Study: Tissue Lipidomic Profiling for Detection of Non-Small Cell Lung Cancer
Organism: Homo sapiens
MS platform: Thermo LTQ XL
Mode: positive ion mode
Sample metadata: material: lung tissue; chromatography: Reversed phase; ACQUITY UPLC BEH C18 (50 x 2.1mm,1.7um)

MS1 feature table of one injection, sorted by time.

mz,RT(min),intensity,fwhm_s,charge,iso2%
812.6527,14.31,2.3e7,12,-,-
676.6595,14.33,4.0e7,10,1,12
121.1224,14.33,4.0e7,9,-,-
658.6488,14.33,2.1e7,10,1,12
103.1121,14.33,1.1e7,27,-,-
843.7308,14.35,3.4e8,10,1,17
650.6446,14.39,1.0e9,10,1,11
632.6339,14.39,5.6e8,10,1,11
708.6968,14.39,2.2e7,15,1,13
673.6289,14.39,2.0e7,17,-,-
264.2682,14.39,1.0e7,9,1,-
688.5995,14.39,8.7e6,15,1,-
1028.7876,14.39,8.3e6,10,1,21
980.2769,14.43,8.0e6,8,1,77
830.6615,14.44,4.7e7,10,1,16
672.6256,14.46,3.8e7,19,-,-
653.6632,14.54,4.4e7,9,1,3
832.7139,14.60,1.7e7,9,1,21
858.7274,14.60,7.9e6,10,1,-
664.6596,14.62,5.2e7,9,1,11
646.6491,14.62,2.8e7,9,1,10
840.6801,14.62,1.5e7,9,1,10
892.7380,14.67,1.1e7,21,1,-
339.2892,14.67,8.5e6,11,1,-
874.7242,14.69,1.8e7,9,1,16
1030.8038,14.69,1.4e7,10,1,24
577.5187,14.69,1.3e7,11,1,-
900.7404,14.69,8.6e6,10,1,19
636.6650,14.73,3.0e7,9,1,10
1056.8194,14.73,8.0e6,10,1,25
678.6754,14.82,4.9e7,8,1,11
660.6647,14.82,2.3e7,8,1,12
896.7110,14.82,1.6e7,8,1,26
790.6913,14.84,9.0e6,12,1,-
365.1051,14.87,1.1e7,32,-,-
842.7242,14.89,1.9e7,19,-,-
968.7696,14.89,1.6e7,8,1,-
103.1121,14.89,1.2e7,57,-,-
885.6721,14.91,4.8e7,7,1,21
901.6455,14.91,1.5e7,7,1,22
880.7180,14.93,6.0e8,8,1,22
863.6908,14.93,2.1e8,8,1,22
197.0807,14.93,4.6e7,8,1,-
921.7419,14.93,2.3e7,8,1,-
122.0813,14.93,1.3e7,30,-,-
899.7090,14.95,8.0e6,7,1,16
894.7546,14.97,9.0e7,12,1,-
623.5029,14.99,2.0e7,8,1,-
944.7693,15.01,3.3e7,7,1,-
573.4872,15.01,1.1e7,20,1,-
1032.8195,15.01,8.3e6,8,1,26
605.5499,15.01,8.3e6,11,1,-
868.7383,15.03,3.4e7,18,1,-
918.7537,15.03,1.2e7,19,1,-
599.5032,15.07,2.1e8,19,1,10
766.6912,15.09,9.6e6,11,1,19
792.7069,15.13,3.6e7,8,1,14
625.5187,15.13,9.8e6,21,1,-
818.7223,15.15,5.7e7,11,1,18
970.7839,15.15,9.1e6,15,1,-
844.7381,15.19,1.2e8,12,1,-
896.7698,15.23,4.0e8,18,1,-
870.7541,15.25,2.8e8,13,1,-
972.7993,15.27,1.1e7,15,1,-
920.7690,15.29,9.4e7,9,1,-
946.7845,15.29,4.1e7,12,1,-
601.5187,15.32,4.2e7,23,1,-
858.7537,15.34,1.8e7,9,1,-
627.5338,15.34,8.7e6,23,1,9
884.7694,15.36,1.1e7,12,1,-
922.7847,15.40,1.5e8,8,1,-
122.0813,15.40,1.8e7,21,-,-
901.7244,15.40,9.8e6,17,1,-
794.7223,15.44,3.7e7,7,1,17
768.7065,15.44,9.7e6,7,1,-
846.7538,15.46,3.4e8,9,1,19
820.7379,15.46,1.3e8,9,1,20
851.7086,15.46,8.9e6,8,1,-
877.7244,15.50,2.6e7,16,1,-
913.7965,15.50,2.0e7,15,1,-
575.5027,15.50,1.3e7,12,-,-
872.7703,15.52,1.2e9,9,1,20
898.7851,15.52,6.2e8,14,1,-
893.6984,15.52,1.3e7,15,1,-
876.7817,15.52,1.1e7,8,-,-
940.8293,15.52,1.0e7,15,-,-
939.8116,15.54,1.0e7,16,-,-
976.8183,15.56,1.2e7,17,1,-
103.1121,15.56,1.2e7,13,-,-
1076.9359,15.58,1.4e7,9,1,35
948.7999,15.62,4.2e7,12,1,-
974.8100,15.62,9.6e6,32,1,-
860.7690,15.64,3.6e7,8,1,-
834.7534,15.64,1.6e7,10,1,26
886.7845,15.66,2.9e7,9,1,-
950.8146,15.68,3.8e7,13,1,-
903.7399,15.68,1.7e7,16,1,-
924.8000,15.70,1.6e8,12,1,-
369.3512,15.70,1.0e8,6,1,5
666.6175,15.70,3.0e7,6,1,15
